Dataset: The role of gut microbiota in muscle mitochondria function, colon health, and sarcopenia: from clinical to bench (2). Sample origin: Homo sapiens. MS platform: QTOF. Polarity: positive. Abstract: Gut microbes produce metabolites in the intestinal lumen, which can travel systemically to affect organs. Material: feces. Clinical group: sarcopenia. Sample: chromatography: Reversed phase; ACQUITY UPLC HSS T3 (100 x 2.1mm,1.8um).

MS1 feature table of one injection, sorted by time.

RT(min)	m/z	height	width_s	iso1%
3.94	358.270	6.9e2	3	-
3.94	785.412	6.7e2	2	-
3.94	337.166	5.7e2	10	-
3.94	251.126	5.6e2	14	-
3.94	399.246	5.6e2	2	-
3.94	404.202	5.5e2	2	-
3.94	124.112	5.5e2	2	-
3.94	265.143	5.5e2	25	-
3.94	297.131	5.5e2	15	-
3.94	311.145	4.8e2	20	-
3.94	230.065	4.5e2	2	-
3.94	520.794	4.0e2	3	-
3.94	353.164	3.9e2	2	-
3.94	299.146	3.2e2	2	-
3.94	126.092	2.8e2	2	-
3.95	780.456	9.0e2	3	-
3.95	179.107	6.0e2	43	-
3.95	534.113	5.9e2	3	-
3.95	107.086	4.1e2	21	-
3.95	267.158	3.6e2	12	-
3.95	110.061	3.6e2	3	-
3.95	292.190	3.2e2	2	-
3.95	261.992	2.9e2	3	-
3.96	108.044	3.3e2	2	-
3.97	259.201	1.5e3	7	20
3.97	121.029	6.6e2	2	-
3.97	130.087	5.5e2	2	-
3.97	170.027	4.9e2	3	-
3.97	84.081	3.6e2	2	-
3.97	380.245	2.8e2	3	-
3.98	102.969	3.9e2	6	-
3.98	745.417	1.2e3	2	-
3.98	415.051	1.0e3	5	-
3.98	381.727	9.2e2	2	-
3.98	379.249	7.3e2	3	-
3.98	368.051	4.5e2	3	-
3.98	384.203	4.3e2	2	-
3.98	505.292	3.7e2	5	-
3.99	378.154	1.1e3	5	-
3.99	226.107	5.0e2	2	-
4.00	329.147	8.3e2	3	-
4.00	505.239	6.3e2	3	-
4.00	540.330	5.5e2	4	-
4.01	307.165	1.3e3	3	-
4.01	202.050	1.1e3	4	-
4.01	164.070	5.9e2	3	-
4.01	196.033	4.7e2	2	-
4.01	237.060	4.3e2	2	-
4.01	278.036	4.1e2	3	-
4.01	155.070	2.8e2	4	-
4.02	824.481	8.8e2	2	-
4.02	192.102	8.2e2	4	-
4.02	412.232	8.1e2	5	-
4.02	288.180	7.6e2	3	-
4.02	507.254	6.4e2	3	-
4.02	297.168	6.1e2	21	-
4.02	270.171	5.7e2	2	-
4.02	400.136	5.4e2	5	-
4.02	255.159	5.3e2	34	-
4.02	199.133	4.9e2	37	-
4.02	423.736	4.4e2	2	-
4.02	549.306	4.2e2	2	-
4.03	310.163	6.4e2	2	-
4.03	542.808	4.4e2	5	-
4.03	421.260	4.3e2	2	-
4.03	323.184	4.1e2	39	-
4.03	214.987	3.6e2	8	-
4.03	159.992	3.4e2	5	-
4.03	269.137	3.1e2	4	-
4.03	107.967	2.6e2	3	-
4.03	255.121	2.6e2	3	-
4.03	334.165	1.7e3	3	-
4.03	347.106	7.0e2	2	-
4.03	356.146	6.1e2	2	-
4.03	273.167	6.1e2	7	-
4.03	175.028	3.8e2	8	-
4.03	325.125	3.6e2	2	-
4.04	195.063	6.6e2	2	-
4.05	93.070	2.9e2	3	-
4.05	163.112	2.8e2	3	-
4.06	401.262	8.6e2	2	-
4.06	562.343	8.6e2	4	46
4.06	403.740	8.2e2	2	-
4.06	564.820	6.4e2	5	58
4.06	158.061	2.9e2	3	-
4.06	323.146	2.4e2	3	-
4.07	222.076	1.4e3	3	-
4.07	176.070	9.8e2	3	-
4.07	349.118	7.9e2	3	-
4.07	244.028	7.2e2	3	-
4.07	275.118	6.0e2	4	-
4.07	361.118	4.7e2	2	-
4.07	72.938	4.3e2	25	-
4.07	134.060	3.9e2	3	-
4.07	208.060	3.4e2	2	-
4.08	509.271	1.4e3	3	-
4.08	291.113	9.2e2	3	-
4.08	206.081	7.3e2	3	-
4.08	333.124	5.8e2	3	-
4.08	263.121	5.7e2	2	-
4.08	91.055	4.7e2	44	-
4.08	118.066	3.3e2	2	-
4.08	212.092	8.4e2	5	-
4.08	307.107	4.7e2	2	-
4.08	77.039	4.5e2	7	-
4.08	421.219	4.1e2	2	-
4.08	551.321	4.0e2	2	-
4.08	194.081	3.6e2	3	-
4.09	227.093	7.3e2	3	-
4.09	868.508	6.4e2	2	-
4.10	339.179	6.0e2	15	-
4.10	124.076	5.5e2	5	-
4.10	165.074	4.8e2	4	-
4.11	584.356	1.1e3	4	52
4.11	586.833	8.4e2	4	59
4.12	109.101	6.2e2	4	-
4.12	475.290	4.9e2	4	-
4.12	465.247	4.8e2	4	-
4.12	246.065	4.0e2	2	-
4.13	507.254	9.1e2	4	-
4.13	487.229	6.1e2	2	-
4.13	828.513	1.1e3	3	38
4.13	136.076	1.1e3	5	-
4.13	305.149	5.9e2	5	-
4.13	425.754	5.6e2	2	-
4.13	423.275	4.9e2	2	-
4.13	361.163	4.8e2	5	-
4.13	130.159	3.7e2	31	-
4.13	833.468	3.3e2	2	-
4.13	285.134	3.2e2	2	-
4.14	375.130	1.6e3	5	25
4.14	673.342	1.1e3	4	-
4.14	175.028	3.2e2	7	-
4.15	239.164	5.1e2	35	-
4.15	335.157	3.2e2	5	-
4.16	607.311	1.4e3	9	46
4.16	451.268	1.1e3	3	-
4.16	286.238	5.1e2	3	-
4.16	611.324	4.2e2	3	-
4.16	465.286	3.5e2	2	-
4.16	214.988	2.9e2	3	-
4.16	159.993	2.8e2	6	-
4.16	467.762	2.8e2	2	-
4.16	426.201	2.5e2	3	-
4.17	606.369	1.7e3	3	54
4.17	608.847	1.4e3	4	62
4.17	336.216	1.4e3	3	-
4.17	505.292	7.7e2	3	-
4.17	265.142	3.9e2	14	-
4.17	205.122	3.7e2	4	-
4.18	132.045	8.9e2	3	-
4.18	253.143	7.5e2	27	-
4.18	237.148	6.4e2	31	-
4.18	398.147	4.7e2	2	-
4.18	264.195	3.9e2	2	-
4.18	79.021	3.7e2	6	-
4.18	235.132	5.7e2	28	-
4.18	138.055	3.9e2	5	-
4.18	338.967	3.6e2	4	-
4.18	193.122	3.5e2	10	-
4.18	262.981	3.4e2	13	-
4.19	445.288	8.7e2	2	-
4.19	265.074	7.8e2	4	-
4.19	312.144	7.4e2	2	-
4.19	281.175	5.9e2	41	-
4.19	447.765	5.5e2	2	-
4.19	102.969	3.5e2	14	-
4.19	277.142	3.1e2	9	-
4.20	630.860	1.8e3	4	52
4.20	872.538	7.1e2	2	-
4.20	449.253	4.9e2	2	-
4.20	633.338	4.3e2	3	-
4.20	263.126	4.2e2	11	-
4.20	297.131	2.8e2	6	-
4.20	267.121	2.7e2	5	-
4.20	219.137	2.6e2	6	-
4.21	314.280	1.6e3	3	-
4.21	180.978	1.3e3	17	-
4.21	279.158	5.3e2	33	-
4.21	337.164	4.8e2	8	-
4.21	225.110	3.3e2	4	-
4.21	309.168	3.0e2	7	-
4.22	370.201	1.6e3	4	-
4.22	295.151	9.9e2	11	-
4.22	227.127	4.2e2	12	-
4.22	213.149	3.6e2	6	-
4.22	309.130	3.1e2	5	-
4.23	403.183	7.3e2	5	-
4.23	349.175	5.5e2	2	-
4.23	367.186	8.8e2	4	-
4.23	168.102	8.2e2	3	-
4.23	389.168	6.3e2	4	-
4.23	355.174	3.2e2	4	-
4.24	525.242	1.7e3	3	-
4.24	169.102	6.2e2	4	-
4.24	155.086	5.3e2	2	-
4.24	195.137	4.8e2	23	-
4.24	311.146	4.7e2	13	-
4.24	593.329	2.8e2	5	-
4.25	650.394	1.8e3	4	64
